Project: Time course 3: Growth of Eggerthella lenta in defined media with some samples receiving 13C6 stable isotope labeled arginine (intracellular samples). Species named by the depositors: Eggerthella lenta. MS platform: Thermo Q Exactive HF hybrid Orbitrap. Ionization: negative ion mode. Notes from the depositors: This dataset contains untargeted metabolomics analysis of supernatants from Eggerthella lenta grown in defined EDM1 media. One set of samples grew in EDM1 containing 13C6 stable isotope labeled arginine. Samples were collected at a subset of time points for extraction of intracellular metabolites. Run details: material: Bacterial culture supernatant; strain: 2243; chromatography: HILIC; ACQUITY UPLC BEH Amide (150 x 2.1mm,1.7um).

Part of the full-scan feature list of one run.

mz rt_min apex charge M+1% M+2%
226.9094 1.03 2.0e5 - - -
98.9492 1.03 1.7e5 - - -
163.8976 1.03 1.7e5 - - -
174.9263 1.03 1.4e5 - - -
342.8552 1.03 1.3e5 - - -
91.9213 1.03 1.0e5 - - -
228.9049 1.03 9.4e4 - - -
196.9221 1.03 8.3e4 - - -
94.9267 1.03 7.9e4 - - -
145.9307 1.03 7.8e4 - - -
150.9164 1.03 7.1e4 - - -
182.9195 1.03 7.1e4 - - -
323.8730 1.03 7.1e4 - - -
257.8568 1.03 6.8e4 - - -
171.9319 1.03 6.6e4 - - -
149.9369 1.03 6.0e4 - - -
193.9269 1.03 6.0e4 - - -
100.9459 1.03 4.4e4 - - -
136.0994 1.03 3.9e4 - - -
118.9243 1.03 3.8e4 - - -
355.8501 1.03 3.6e4 - - -
83.0252 1.03 2.6e4 - - -
61.9867 1.03 2.5e4 - - -
368.8581 1.03 2.1e4 - - -
240.9111 1.04 1.9e5 - - -
224.9090 1.04 1.6e5 - - -
348.8596 1.04 1.4e5 - - -
188.9415 1.04 1.4e5 - - -
230.9669 1.04 1.3e5 - - -
390.8709 1.04 1.1e5 - - -
87.9254 1.04 1.0e5 - - -
321.8724 1.04 9.8e4 - - -
290.8540 1.04 9.4e4 - - -
249.1497 1.04 9.0e4 - - -
242.0285 1.04 9.0e4 - - -
103.9203 1.04 8.8e4 - - -
252.9166 1.04 8.7e4 - - -
239.0927 1.04 8.6e4 - - -
175.9289 1.04 8.2e4 - - -
307.8562 1.04 7.1e4 - - -
163.9289 1.04 6.9e4 - - -
172.9580 1.04 6.8e4 - - -
185.9474 1.04 6.7e4 - - -
202.9291 1.04 5.9e4 - - -
152.0353 1.04 5.4e4 - - -
207.9312 1.04 5.3e4 - - -
100.9535 1.04 4.9e4 - - -
114.0562 1.04 4.7e4 - - -
88.0405 1.04 4.6e4 - - -
212.0846 1.04 4.5e4 - - -
320.8647 1.04 4.4e4 - - -
272.0388 1.04 4.4e4 - - -
360.8814 1.04 4.4e4 - - -
335.8622 1.04 4.1e4 - - -
157.9313 1.04 4.1e4 - - -
351.8678 1.04 3.9e4 - - -
311.2233 1.04 3.3e4 - - -
142.9440 1.04 3.2e4 - - -
242.8878 1.04 3.2e4 - - -
167.9377 1.04 3.2e4 - - -
493.8194 1.04 2.9e4 - - -
414.3229 1.04 2.7e4 - - -
269.2125 1.04 2.6e4 - - -
135.9710 1.04 2.6e4 - - -
218.9637 1.04 2.4e4 - - -
246.8642 1.04 2.3e4 - - -
164.0719 1.05 2.1e5 1 11 -
233.9304 1.05 2.0e5 - - -
349.8677 1.05 1.7e5 - - -
168.9895 1.05 8.0e4 - - -
98.9069 1.05 6.7e4 - - -
186.9342 1.05 6.0e4 - - -
217.8657 1.05 5.6e4 - - -
285.9088 1.05 5.4e4 - - -
213.1497 1.05 5.0e4 - - -
108.9357 1.05 4.5e4 - - -
193.1600 1.05 4.1e4 - - -
337.2059 1.05 3.9e4 - - -
213.0157 1.05 3.9e4 - - -
297.2437 1.05 3.8e4 - - -
297.1710 1.05 3.6e4 - - -
249.9219 1.05 3.5e4 - - -
110.9338 1.05 2.7e4 - - -
124.9550 1.05 2.6e4 - - -
333.9995 1.05 2.5e4 - - -
61.9978 1.05 2.5e4 - - -
182.9886 1.05 2.1e4 - - -
223.9010 1.05 1.6e4 - - -
271.2282 1.06 1.5e5 1 17 -
282.0985 1.06 1.1e5 - - -
204.1031 1.06 8.2e4 - - -
258.0808 1.06 3.3e4 - - -
165.0225 1.06 2.5e4 - - -
233.1548 1.06 2.2e4 - - -
372.1669 1.08 1.6e5 - - -
215.8687 1.08 8.7e4 - - -
185.0821 1.08 4.4e4 - - -
340.8365 1.08 1.6e4 - - -
193.0871 1.09 1.0e5 - - -
160.8420 1.09 1.0e5 - - -
135.0452 1.09 4.6e4 - - -
407.1692 1.10 1.4e5 1 17 -
241.1085 1.10 8.6e4 - - -
212.1310 1.10 6.2e4 - - -
211.0978 1.10 5.6e4 - - -
313.2388 1.10 5.6e4 - - -
150.0560 1.10 3.5e4 - - -
99.0453 1.10 2.5e4 - - -
423.1641 1.11 1.7e5 - - -
89.0245 1.11 1.7e5 - - -
87.0088 1.11 1.1e5 - - -
121.9131 1.11 1.1e5 - - -
328.2319 1.11 7.9e4 - - -
279.1640 1.11 6.1e4 - - -
381.2318 1.11 6.0e4 - - -
104.0354 1.11 5.5e4 - - -
425.2587 1.11 4.4e4 - - -
370.2790 1.11 3.9e4 - - -
122.0247 1.11 3.3e4 - - -
136.0404 1.11 2.9e4 - - -
171.0663 1.11 2.4e4 - - -
255.7704 1.11 2.2e4 - - -
110.0247 1.11 1.6e4 - - -
156.0126 1.12 2.1e5 - - -
129.0558 1.12 2.0e5 - - -
130.0510 1.12 2.0e5 1 14 -
142.0510 1.12 1.7e5 - - -
210.0595 1.12 1.4e5 - - -
96.9697 1.12 1.3e5 - - -
297.1532 1.12 1.3e5 - - -
192.0668 1.12 1.2e5 - - -
353.2007 1.12 1.2e5 - - -
186.9039 1.12 8.9e4 - - -
212.8818 1.12 8.5e4 - - -
115.0400 1.12 7.5e4 - - -
112.6482 1.12 7.4e4 - - -
288.9005 1.12 5.8e4 - - -
150.9345 1.12 5.3e4 - - -
104.9290 1.12 4.3e4 - - -
159.0856 1.12 4.0e4 - - -
103.0401 1.12 3.8e4 - - -
309.8567 1.12 3.8e4 - - -
165.0558 1.12 3.6e4 - - -
498.7848 1.12 3.3e4 - - -
96.0092 1.12 3.2e4 - - -
317.9297 1.12 2.9e4 - - -
150.0019 1.12 2.9e4 - - -
80.9749 1.12 2.8e4 - - -
133.0506 1.12 2.6e4 - - -
208.0440 1.12 2.5e4 - - -
212.9994 1.12 2.1e4 - - -
112.0405 1.12 1.8e4 - - -
102.0198 1.13 2.0e5 - - -
130.9442 1.13 1.9e5 - - -
309.9011 1.13 1.8e5 - - -
98.0248 1.13 1.8e5 - - -
228.1606 1.13 1.6e5 - - -
326.9036 1.13 1.3e5 - - -
210.8674 1.13 1.2e5 - - -
102.9335 1.13 1.1e5 - - -
393.8940 1.13 1.0e5 - - -
212.9110 1.13 9.5e4 - - -
401.8856 1.13 9.4e4 - - -
186.0021 1.13 8.6e4 - - -
293.0046 1.13 7.9e4 - - -
225.0172 1.13 7.4e4 - - -
260.9164 1.13 7.4e4 - - -
411.8549 1.13 6.9e4 - - -
283.8562 1.13 6.7e4 - - -
297.9246 1.13 6.1e4 - - -
99.0088 1.13 6.0e4 - - -
184.0075 1.13 5.9e4 - - -
73.0295 1.13 4.9e4 - - -
212.8643 1.13 4.6e4 - - -
328.9041 1.13 4.1e4 - - -
255.9295 1.13 3.8e4 - - -
183.8482 1.13 3.8e4 - - -
148.9427 1.13 3.5e4 - - -
133.0668 1.13 3.3e4 - - -
127.0148 1.13 3.3e4 - - -
178.0510 1.13 2.5e4 - - -
112.0041 1.13 2.4e4 - - -
123.0088 1.14 6.3e4 - - -
347.8894 1.14 6.0e4 - - -
273.8274 1.14 5.7e4 - - -
231.8849 1.14 5.1e4 - - -
202.9981 1.14 4.0e4 - - -
88.0041 1.14 3.7e4 - - -
151.0400 1.14 3.3e4 - - -
285.8533 1.14 3.1e4 - - -
114.0196 1.14 3.0e4 - - -
187.0976 1.14 2.9e4 - - -
222.8301 1.14 2.8e4 - - -
333.8387 1.15 1.5e5 - - -
296.8922 1.15 1.3e5 - - -
255.8224 1.15 1.3e5 - - -
257.8194 1.15 1.2e5 - - -
195.8109 1.15 7.4e4 - - -
197.8080 1.15 5.8e4 - - -
205.8400 1.15 2.5e4 - - -
134.8946 1.15 1.8e4 - - -
316.8746 1.16 2.1e5 - - -
210.8842 1.16 1.4e5 - - -
238.8584 1.16 1.2e5 - - -
335.8356 1.16 9.4e4 - - -
240.8554 1.16 9.2e4 - - -
277.9066 1.16 6.0e4 - - -
318.8719 1.16 5.6e4 - - -
199.8052 1.16 4.8e4 - - -
248.8872 1.16 4.4e4 - - -
342.8968 1.16 3.5e4 - - -
286.1849 1.16 3.5e4 - - -
291.8994 1.16 3.0e4 - - -
417.8548 1.16 2.7e4 - - -
224.8272 1.16 2.5e4 - - -
360.8575 1.16 2.4e4 - - -
337.8326 1.16 2.4e4 - - -
103.9765 1.16 2.0e4 - - -
214.1450 1.17 6.2e4 - - -
290.9006 1.17 5.8e4 - - -
263.8821 1.17 4.6e4 - - -
316.9095 1.17 3.0e4 - - -
242.8520 1.17 2.0e4 - - -
406.8475 1.17 1.4e4 - - -
113.0057 1.19 9.1e4 - - -
404.8466 1.19 1.9e4 - - -
237.8864 1.20 5.3e4 - - -
163.9136 1.20 3.5e4 - - -
247.8924 1.20 3.5e4 - - -
315.8336 1.20 3.4e4 - - -
265.8511 1.20 3.2e4 - - -
282.8414 1.20 3.0e4 - - -
493.8200 1.20 2.7e4 - - -
355.8497 1.20 2.6e4 - - -
138.9069 1.20 2.6e4 - - -
267.8480 1.20 2.3e4 - - -
244.8971 1.20 2.2e4 - - -
221.8426 1.20 2.2e4 - - -
182.9194 1.20 2.2e4 - - -
180.8997 1.21 1.5e5 - - -
141.8681 1.21 1.3e5 - - -
185.8658 1.21 8.9e4 - - -
156.0667 1.21 7.7e4 - - -
61.9791 1.21 7.6e4 - - -
143.8651 1.21 7.2e4 - - -
190.8815 1.21 6.9e4 - - -
174.9561 1.21 6.3e4 - - -
366.8575 1.21 6.0e4 - - -
199.8869 1.21 5.4e4 - - -
98.9492 1.21 5.4e4 - - -
180.1087 1.21 5.1e4 - - -
195.1028 1.21 4.7e4 - - -
161.9137 1.21 3.9e4 - - -
353.8495 1.21 3.7e4 - - -
205.9234 1.21 3.7e4 - - -
388.8420 1.21 3.5e4 - - -
190.9382 1.21 3.5e4 - - -
136.8946 1.21 3.4e4 - - -
221.9030 1.21 3.2e4 - - -
218.8765 1.21 3.2e4 - - -
335.8623 1.21 3.1e4 - - -
231.8656 1.21 2.9e4 - - -
183.8981 1.21 2.9e4 - - -
276.0178 1.21 2.8e4 - - -
194.9056 1.21 2.6e4 - - -
213.9168 1.21 2.5e4 - - -
341.8364 1.21 2.5e4 - - -
320.8645 1.21 2.3e4 - - -
252.9163 1.21 2.3e4 - - -
234.7615 1.21 2.3e4 - - -
364.8739 1.21 2.2e4 - - -
342.8538 1.21 2.0e4 - - -
163.9083 1.21 1.8e4 - - -
391.8715 1.21 1.8e4 - - -
482.7901 1.21 1.7e4 - - -
179.1052 1.21 1.7e4 - - -
323.8727 1.21 1.5e4 - - -
246.9275 1.21 1.4e4 - - -
105.9895 1.22 1.9e5 - - -
239.9037 1.22 1.7e5 - - -
212.8852 1.22 1.6e5 - - -
163.9289 1.22 1.4e5 - - -
160.8420 1.22 1.2e5 - - -
191.8552 1.22 1.1e5 - - -
170.8841 1.22 9.4e4 - - -
128.9596 1.22 8.9e4 - - -
122.8941 1.22 8.4e4 - - -
240.9025 1.22 8.1e4 - - -
136.9098 1.22 8.0e4 - - -
226.9092 1.22 7.8e4 - - -
114.9341 1.22 7.4e4 - - -
386.8415 1.22 7.4e4 - - -
123.9020 1.22 6.5e4 - - -
348.8594 1.22 6.3e4 - - -
143.9390 1.22 6.2e4 - - -
110.9758 1.22 6.1e4 - - -
82.9542 1.22 5.9e4 - - -
182.8966 1.22 4.8e4 - - -
190.9184 1.22 4.1e4 - - -
228.9048 1.22 3.9e4 - - -
100.9535 1.22 3.6e4 - - -
118.9268 1.22 3.5e4 - - -
196.0253 1.22 3.0e4 - - -
340.8364 1.22 3.0e4 - - -
170.8709 1.22 2.9e4 - - -
204.9320 1.22 2.8e4 - - -
124.8912 1.22 2.7e4 - - -
186.9058 1.22 2.5e4 - - -
211.9147 1.22 2.3e4 - - -
60.4752 1.22 2.3e4 - - -
284.8384 1.22 2.3e4 - - -
188.8947 1.22 2.2e4 - - -
172.8680 1.22 2.2e4 - - -
165.9293 1.22 2.2e4 - - -
379.8660 1.22 2.2e4 - - -
185.8960 1.22 2.2e4 - - -
203.1038 1.22 2.1e4 - - -
206.9218 1.22 1.9e4 - - -
100.9462 1.22 1.8e4 - - -
390.8380 1.22 1.8e4 - - -
60.4761 1.22 1.8e4 - - -
194.0823 1.22 1.6e4 - - -
128.8781 1.22 1.6e4 - - -
74.0248 1.22 1.4e4 - - -
117.9287 1.23 1.5e5 - - -
197.8899 1.23 1.3e5 - - -
349.8675 1.23 1.2e5 1 22 -
181.0871 1.23 1.1e5 - - -
165.0225 1.23 8.4e4 - - -
135.0452 1.23 7.2e4 - - -
191.9285 1.23 6.7e4 - - -
186.8977 1.23 6.7e4 - - -
103.9203 1.23 6.4e4 - - -
199.0977 1.23 4.8e4 - - -
313.2387 1.23 4.3e4 - - -
146.9719 1.23 4.0e4 - - -
153.9000 1.23 3.9e4 - - -
161.8847 1.23 3.8e4 - - -
146.9075 1.23 3.7e4 - - -
213.8834 1.23 3.6e4 - - -
190.9205 1.23 3.3e4 - - -
180.9191 1.23 3.1e4 - - -
212.0635 1.23 2.9e4 - - -
92.9200 1.23 2.9e4 - - -
146.0460 1.23 2.6e4 - - -
63.9926 1.23 2.4e4 - - -
190.8884 1.23 2.4e4 - - -
317.8306 1.23 2.4e4 - - -
94.9807 1.23 2.3e4 - - -
231.8692 1.23 2.3e4 - - -
126.8810 1.23 2.1e4 - - -
294.1797 1.23 2.1e4 - - -
182.9887 1.23 2.1e4 - - -
149.9132 1.23 1.8e4 - - -
189.9404 1.23 1.8e4 - - -
145.0507 1.23 1.8e4 - - -
238.9157 1.23 1.8e4 - - -
89.9411 1.23 1.8e4 - - -
103.9493 1.23 1.7e4 - - -
274.8594 1.23 1.7e4 - - -
222.9138 1.23 1.5e4 - - -
109.0296 1.24 1.5e5 - - -
190.9762 1.24 6.4e4 - - -
159.8868 1.24 6.3e4 - - -
146.9705 1.24 5.5e4 - - -
321.8724 1.24 4.3e4 - - -
143.0714 1.24 4.0e4 - - -
129.9757 1.24 3.9e4 - - -
136.0994 1.24 2.7e4 - - -
84.9513 1.24 2.2e4 - - -
191.0006 1.24 2.0e4 - - -
138.0196 1.24 1.8e4 - - -
227.1292 1.24 1.7e4 - - -
347.8722 1.24 1.6e4 - - -
264.9476 1.25 1.9e5 - - -
119.0171 1.25 1.7e5 - - -
159.1027 1.25 9.0e4 - - -
187.1340 1.25 5.2e4 - - -
197.0821 1.25 4.1e4 - - -
171.1027 1.25 2.7e4 - - -
142.9442 1.25 2.2e4 - - -
202.9291 1.25 1.9e4 - - -
173.1184 1.27 1.8e5 - - -
185.0821 1.27 1.1e5 - - -
171.0663 1.27 9.6e4 - - -
85.0296 1.27 9.1e4 - - -
257.1760 1.27 6.6e4 - - -
65.0145 1.27 3.2e4 - - -
207.0512 1.27 1.5e4 - - -
197.9633 1.28 2.1e5 - - -
212.0202 1.28 5.1e4 - - -
148.0438 1.28 4.5e4 - - -
175.9813 1.28 4.1e4 - - -
213.9639 1.28 2.7e4 - - -
201.1133 1.28 1.9e4 - - -
239.1289 1.28 1.8e4 - - -
270.2077 1.29 4.1e4 - - -
103.9766 1.29 3.2e4 - - -
145.0870 1.30 1.2e5 - - -
248.8872 1.30 4.5e4 - - -
